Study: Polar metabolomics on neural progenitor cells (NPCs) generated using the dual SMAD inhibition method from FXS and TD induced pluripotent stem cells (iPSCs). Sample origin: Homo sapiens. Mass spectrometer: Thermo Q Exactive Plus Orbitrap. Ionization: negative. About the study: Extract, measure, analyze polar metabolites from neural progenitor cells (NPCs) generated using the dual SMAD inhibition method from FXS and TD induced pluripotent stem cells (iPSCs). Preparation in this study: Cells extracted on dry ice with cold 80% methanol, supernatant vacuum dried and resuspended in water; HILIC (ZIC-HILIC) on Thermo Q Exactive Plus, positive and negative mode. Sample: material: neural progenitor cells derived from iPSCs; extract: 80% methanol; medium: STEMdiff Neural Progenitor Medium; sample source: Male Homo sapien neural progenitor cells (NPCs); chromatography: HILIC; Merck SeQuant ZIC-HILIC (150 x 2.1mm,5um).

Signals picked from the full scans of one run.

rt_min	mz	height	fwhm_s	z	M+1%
0.20	105.045	1.3e6	6	-	-
0.35	106.040	2.4e7	6	-	-
0.35	107.035	8.8e6	13	-	-
0.35	105.045	1.9e6	9	-	-
0.44	106.040	2.3e7	7	1	6
0.44	136.050	1.6e6	26	-	-
0.49	123.055	1.5e6	12	-	-
0.52	89.023	1.8e6	10	-	-
0.59	106.040	2.4e7	7	-	-
0.59	83.024	8.8e6	12	-	-
0.61	107.035	1.1e7	13	-	-
0.61	138.066	1.2e6	23	-	-
0.71	92.024	2.9e6	13	-	-
0.71	105.045	2.6e6	49	1	9
0.71	136.050	2.3e6	45	-	-
0.71	123.055	2.0e6	14	-	-
0.73	83.024	1.0e7	10	-	-
0.88	106.040	2.1e7	7	-	-
0.95	109.039	6.8e6	6	-	-
0.95	118.040	2.1e6	12	-	-
0.97	106.040	2.8e7	7	1	6
0.97	83.024	9.1e6	10	-	-
0.97	92.024	2.4e6	22	-	-
0.97	123.055	1.9e6	23	-	-
0.97	138.066	1.2e6	26	1	6
0.97	93.008	1.2e6	55	-	-
1.16	106.040	2.5e7	9	1	5
1.24	92.024	2.0e6	4	-	-
1.24	123.055	1.8e6	4	-	-
1.24	107.043	1.3e6	4	-	-
1.26	105.045	2.0e6	6	-	-
1.28	89.023	2.0e6	95	-	-
1.38	83.024	8.0e6	6	-	-
1.43	106.040	2.2e7	7	-	-
1.48	107.035	9.5e6	12	-	-
1.52	132.056	6.6e6	59	-	-
1.52	120.056	2.8e6	88	-	-
1.52	105.045	2.5e6	30	-	-
1.52	92.024	2.3e6	32	-	-
1.52	136.050	2.2e6	22	-	-
